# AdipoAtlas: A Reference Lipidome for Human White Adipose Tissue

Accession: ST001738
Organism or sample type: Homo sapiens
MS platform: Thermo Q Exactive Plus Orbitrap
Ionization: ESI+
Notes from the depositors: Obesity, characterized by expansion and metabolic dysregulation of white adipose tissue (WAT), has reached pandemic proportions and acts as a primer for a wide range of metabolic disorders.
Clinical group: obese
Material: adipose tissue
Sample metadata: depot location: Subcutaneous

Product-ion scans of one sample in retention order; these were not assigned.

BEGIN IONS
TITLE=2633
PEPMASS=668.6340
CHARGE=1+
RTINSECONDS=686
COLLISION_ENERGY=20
57.034 24
59.050 100
71.883 11
73.029 13
87.045 16
114.075 10
115.075 15
117.091 58
133.086 9
139.063 10
175.133 20
199.133 43
215.128 20
223.134 11
233.174 17
283.265 15
307.282 10
311.293 13
369.300 14
395.313 16
451.775 10
537.711 10
563.501 12
577.179 13
650.635 18
668.637 52
END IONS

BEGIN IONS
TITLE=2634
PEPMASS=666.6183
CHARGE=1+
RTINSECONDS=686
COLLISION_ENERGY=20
57.034 11
59.050 100
60.053 6
73.029 6
87.044 7
99.081 10
101.060 4
104.904 4
108.086 4
115.076 10
117.091 68
125.962 5
133.086 5
169.898 4
175.133 30
176.135 5
229.212 4
233.175 17
289.887 6
291.214 6
311.294 8
336.698 6
497.271 6
498.272 15
553.333 23
554.338 30
609.393 9
610.404 33
END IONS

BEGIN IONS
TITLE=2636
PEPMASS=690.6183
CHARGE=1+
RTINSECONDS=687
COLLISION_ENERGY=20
57.034 24
59.050 100
87.045 18
89.060 12
99.081 8
101.097 8
108.086 17
115.075 23
117.091 59
129.102 56
130.106 7
133.086 10
137.107 7
155.082 7
157.122 7
171.138 24
175.133 39
177.113 7
190.119 9
191.128 6
233.175 26
239.881 6
312.843 6
393.348 50
394.351 80
401.058 7
411.358 26
412.361 35
END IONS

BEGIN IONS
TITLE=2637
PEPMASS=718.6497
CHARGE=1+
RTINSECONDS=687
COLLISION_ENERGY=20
57.034 21
59.050 100
87.045 14
89.060 4
97.065 4
99.081 11
101.060 4
101.096 10
108.086 4
115.076 25
117.091 56
133.086 5
137.106 6
157.122 8
166.128 3
175.133 38
184.073 18
195.149 5
204.154 5
224.171 3
233.174 26
234.178 5
262.195 5
291.217 8
349.259 3
367.268 3
577.519 10
659.983 3
END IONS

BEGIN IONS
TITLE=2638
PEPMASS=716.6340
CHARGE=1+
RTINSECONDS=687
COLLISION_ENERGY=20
57.034 15
59.050 81
71.077 50
71.081 64
71.083 21
73.029 7
87.045 12
89.060 18
101.060 100
101.096 12
103.075 7
115.075 12
117.091 57
133.086 24
175.133 27
177.112 13
233.174 23
241.002 8
385.755 7
696.108 8
END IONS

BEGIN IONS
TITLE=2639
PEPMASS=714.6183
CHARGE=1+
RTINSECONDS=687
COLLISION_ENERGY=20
59.050 89
87.045 14
101.060 25
115.076 29
117.091 43
155.959 14
175.132 34
233.173 20
290.683 14
308.703 15
336.669 14
409.332 27
410.335 50
431.314 78
432.317 100
436.352 15
457.331 25
458.333 34
475.116 14
478.277 14
598.491 45
604.540 60
626.520 65
END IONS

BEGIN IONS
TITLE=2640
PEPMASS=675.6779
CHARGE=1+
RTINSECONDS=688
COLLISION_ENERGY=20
57.034 17
59.050 100
60.054 6
73.029 5
87.045 7
87.063 4
87.080 4
99.081 10
101.097 12
108.086 4
115.076 17
115.087 28
117.091 71
118.094 6
124.081 6
133.086 7
137.107 5
175.133 48
176.136 8
233.175 25
234.179 5
379.332 31
393.345 6
397.341 10
END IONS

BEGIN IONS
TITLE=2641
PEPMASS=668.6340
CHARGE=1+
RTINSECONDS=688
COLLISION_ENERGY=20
57.034 15
59.050 100
87.045 16
101.097 10
115.076 22
117.091 44
141.056 7
175.133 25
199.133 38
215.128 26
233.175 19
257.750 9
283.262 10
311.294 11
369.299 15
395.315 12
668.631 41
END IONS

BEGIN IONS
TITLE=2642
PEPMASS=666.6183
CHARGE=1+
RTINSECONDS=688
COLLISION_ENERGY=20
57.034 6
59.050 100
60.053 4
83.086 4
86.978 4
87.045 8
99.081 7
101.097 7
115.076 17
117.091 60
118.094 5
133.085 6
156.187 4
159.138 4
175.133 32
176.136 7
227.099 4
233.175 16
291.219 6
311.294 9
336.828 4
497.270 16
498.273 14
553.332 20
554.337 36
609.398 7
610.402 33
END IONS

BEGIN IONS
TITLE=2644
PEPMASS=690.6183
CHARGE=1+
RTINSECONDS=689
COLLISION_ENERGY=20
57.035 17
59.050 100
73.029 6
87.045 15
89.060 8
99.081 8
108.086 7
115.076 19
117.091 48
129.103 51
133.086 9
137.106 6
157.122 7
171.138 24
175.133 39
177.113 7
184.074 6
215.749 6
233.175 20
291.217 11
352.823 6
393.348 49
394.350 68
411.358 22
412.362 31
433.325 6
480.779 6
558.503 6
END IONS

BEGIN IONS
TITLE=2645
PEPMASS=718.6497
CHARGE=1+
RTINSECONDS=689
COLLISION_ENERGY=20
57.034 25
59.050 100
87.045 14
99.081 10
101.060 5
101.096 10
108.086 14
115.076 24
117.091 62
118.095 3
133.086 4
137.107 5
157.122 11
159.138 3
166.128 3
175.133 42
176.136 5
184.073 16
195.149 6
224.169 4
233.175 29
262.196 3
291.217 11
299.730 3
309.228 3
349.257 5
407.299 4
577.515 8
END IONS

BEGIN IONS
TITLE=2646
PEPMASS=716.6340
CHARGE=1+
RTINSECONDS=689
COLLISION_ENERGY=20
57.034 13
59.050 83
73.029 7
87.045 8
89.060 17
101.060 100
101.097 8
115.076 13
117.091 53
133.086 23
142.883 6
159.101 7
168.107 6
175.133 22
175.216 6
177.112 13
190.136 6
221.140 6
233.175 18
280.104 6
333.771 6
379.003 7
420.263 6
436.236 6
504.192 6
513.440 7
614.741 6
663.509 6
END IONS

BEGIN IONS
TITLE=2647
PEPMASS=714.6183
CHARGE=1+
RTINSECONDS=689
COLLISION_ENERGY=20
57.034 10
59.050 49
71.075 16
71.080 100
71.083 19
73.094 7
99.081 9
101.060 10
115.076 15
117.092 32
175.133 15
233.175 11
270.848 6
409.332 12
410.336 21
431.313 29
432.317 45
434.329 11
457.329 18
458.335 11
472.771 6
533.444 7
551.501 8
553.505 7
598.488 16
604.539 19
626.522 35
679.558 8
END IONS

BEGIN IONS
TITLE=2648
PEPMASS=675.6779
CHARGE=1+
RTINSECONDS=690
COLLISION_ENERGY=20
57.034 14
59.050 100
60.053 6
89.060 5
101.097 6
115.076 16
115.087 19
117.091 80
118.094 11
129.103 5
133.086 9
157.122 6
175.133 33
176.138 7
233.175 17
234.178 4
262.195 5
265.251 4
291.216 6
312.299 4
334.735 5
361.322 5
379.333 25
397.340 12
407.301 5
419.315 5
END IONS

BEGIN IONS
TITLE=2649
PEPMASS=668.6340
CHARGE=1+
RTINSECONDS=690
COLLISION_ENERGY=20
57.034 18
59.050 100
87.045 19
115.076 16
117.091 54
175.133 27
199.133 39
215.127 16
233.175 18
283.263 15
311.295 18
367.280 10
369.301 28
383.313 12
395.313 17
409.331 13
502.299 11
535.558 12
668.630 27
END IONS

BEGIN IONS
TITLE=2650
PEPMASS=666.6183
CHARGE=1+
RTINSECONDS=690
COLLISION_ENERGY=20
57.034 8
59.050 100
73.029 4
87.045 6
89.060 6
99.081 6
101.096 8
115.076 14
117.091 66
118.095 8
175.133 29
176.138 6
210.773 4
233.175 19
291.217 5
311.296 8
497.271 9
498.275 12
553.334 25
554.339 31
569.863 5
595.612 4
609.396 8
610.401 33
END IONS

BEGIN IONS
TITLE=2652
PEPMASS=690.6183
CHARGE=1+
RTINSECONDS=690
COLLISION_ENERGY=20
57.034 18
59.050 100
73.029 7
87.045 8
89.060 8
99.081 8
101.096 12
107.103 5
108.086 11
115.075 25
117.091 66
129.102 44
130.107 6
133.086 10
171.139 19
175.133 34
176.137 7
221.138 7
233.175 24
291.216 12
393.347 48
394.351 61
411.358 23
412.362 37
END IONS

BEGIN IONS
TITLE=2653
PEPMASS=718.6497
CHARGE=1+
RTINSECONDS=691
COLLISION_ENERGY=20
57.034 18
59.050 100
87.045 9
99.081 11
101.060 3
101.097 10
108.086 10
115.076 24
117.091 58
118.095 3
133.086 5
137.107 5
157.122 9
159.138 6
166.127 6
175.133 36
184.073 18
195.148 5
204.154 3
233.175 25
234.177 4
262.195 4
282.209 3
291.216 8
349.257 4
407.300 4
577.517 8
659.915 3
END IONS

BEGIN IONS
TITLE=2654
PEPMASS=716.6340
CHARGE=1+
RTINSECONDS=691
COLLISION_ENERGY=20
57.034 9
57.916 6
59.050 86
73.029 9
87.045 14
89.060 23
95.101 7
101.060 100
101.097 13
109.075 6
115.076 16
117.091 51
124.081 8
133.086 15
175.133 33
177.112 11
184.074 11
190.120 8
233.175 17
291.759 6
END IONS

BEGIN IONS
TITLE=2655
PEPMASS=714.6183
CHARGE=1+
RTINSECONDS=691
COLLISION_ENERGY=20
51.075 11
57.034 27
59.050 100
79.042 12
89.060 14
99.081 14
101.060 30
115.076 15
117.091 59
138.183 13
175.133 39
182.853 13
233.175 22
409.328 19
410.334 24
431.316 39
432.319 60
441.321 14
458.333 18
598.485 23
604.538 36
626.522 40
END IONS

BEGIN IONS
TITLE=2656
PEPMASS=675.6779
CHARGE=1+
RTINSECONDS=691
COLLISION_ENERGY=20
57.034 13
59.050 100
71.076 24
71.081 49
71.084 12
73.029 4
87.045 5
89.060 6
99.081 9
101.097 9
108.086 5
115.076 15
115.087 19
117.091 69
118.095 4
129.103 4
133.086 7
157.123 5
175.133 39
176.137 8
181.155 4
215.111 5
233.175 22
261.819 4
291.218 6
379.332 30
393.349 8
397.340 11
END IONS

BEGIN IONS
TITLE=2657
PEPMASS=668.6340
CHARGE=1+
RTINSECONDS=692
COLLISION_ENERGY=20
57.035 14
59.050 100
63.041 11
74.066 12
78.094 10
87.045 18
99.081 15
115.076 24
117.091 62
119.995 11
133.086 22
175.133 33
177.111 14
199.133 46
215.128 34
220.766 11
233.175 31
311.294 11
369.300 24
383.315 17
395.315 16
563.508 11
668.628 33
END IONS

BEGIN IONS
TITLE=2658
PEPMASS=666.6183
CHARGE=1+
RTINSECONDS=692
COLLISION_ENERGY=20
57.034 11
59.050 100
61.072 5
87.045 5
89.061 5
99.081 7
101.096 5
108.086 8
115.076 16
117.091 76
118.095 10
133.086 6
175.133 42
176.137 7
215.127 5
233.174 24
267.865 5
279.141 5
291.216 7
311.295 11
497.272 14
498.273 8
542.403 5
552.332 10
553.335 25
554.336 40
609.401 11
610.398 36
END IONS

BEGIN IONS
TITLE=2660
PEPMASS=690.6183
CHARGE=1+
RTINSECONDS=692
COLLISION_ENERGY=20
57.034 14
59.050 100
73.029 7
73.066 6
87.045 17
89.060 9
99.081 8
101.097 13
115.076 17
117.091 71
129.102 38
130.106 7
133.086 10
155.082 9
157.122 11
166.127 7
171.138 18
175.133 32
184.075 7
233.175 20
288.922 6
291.216 6
375.338 6
375.949 6
393.347 45
394.352 63
411.358 23
412.360 25
END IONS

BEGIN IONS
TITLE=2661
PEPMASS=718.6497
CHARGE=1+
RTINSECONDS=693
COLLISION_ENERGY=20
57.034 22
59.050 100
81.070 4
87.044 11
99.081 6
101.097 7
108.086 8
115.076 18
117.091 57
133.086 2
137.107 6
157.122 8
159.138 3
166.127 7
175.133 37
176.136 4
184.073 14
195.148 4
204.153 4
233.174 25
234.179 3
239.091 2
242.926 3
262.193 4
287.725 3
291.216 8
452.744 2
577.517 8
END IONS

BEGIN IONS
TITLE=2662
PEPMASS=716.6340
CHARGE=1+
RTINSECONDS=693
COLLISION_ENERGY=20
57.034 12
59.050 91
73.029 9
85.022 5
87.045 13
89.060 14
99.081 8
101.060 100
102.068 8
103.076 7
115.076 17
117.091 51
133.086 25
159.102 7
173.117 6
175.133 22
177.112 15
184.074 7
190.120 11
233.175 13
368.705 6
575.508 9
590.641 6
END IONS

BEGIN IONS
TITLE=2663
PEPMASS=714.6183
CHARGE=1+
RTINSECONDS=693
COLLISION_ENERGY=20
57.034 33
59.050 100
60.056 14
62.029 13
101.060 34
115.076 30
117.091 69
175.133 36
233.175 28
267.268 14
410.334 25
431.314 39
432.317 56
457.330 15
458.330 30
598.490 32
604.542 30
626.515 40
END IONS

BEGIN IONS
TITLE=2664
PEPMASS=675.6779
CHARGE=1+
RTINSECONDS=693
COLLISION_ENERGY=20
57.034 17
59.050 100
60.053 10
67.967 4
87.045 10
99.081 8
101.097 9
115.076 24
115.087 20
117.091 77
118.095 10
157.122 4
175.133 44
176.136 10
177.112 6
178.132 5
233.175 19
234.178 5
281.251 4
291.218 5
379.332 26
397.339 13
473.714 6
529.658 4
609.589 6
624.378 5
END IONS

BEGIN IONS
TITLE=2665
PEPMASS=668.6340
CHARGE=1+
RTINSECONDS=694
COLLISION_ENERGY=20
57.034 19
59.050 79
64.954 9
71.077 52
71.081 100
71.986 9
87.045 11
89.061 14
99.081 13
100.975 8
108.087 9
115.076 16
117.091 44
175.133 22
199.133 40
215.128 12
233.175 21
283.265 13
368.324 21
395.314 21
456.985 10
565.250 9
668.628 24
END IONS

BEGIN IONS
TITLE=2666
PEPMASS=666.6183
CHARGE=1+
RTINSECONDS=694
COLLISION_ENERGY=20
57.034 10
59.050 100
60.053 5
87.045 7
89.060 4
99.081 6
101.097 6
115.076 12
117.091 60
118.095 7
133.086 5
146.094 4
157.122 4
175.133 30
176.137 4
177.112 6
233.175 14
234.177 5
291.216 5
349.260 4
496.271 5
497.272 12
498.273 12
553.337 19
554.337 29
575.387 4
609.397 12
610.402 29
END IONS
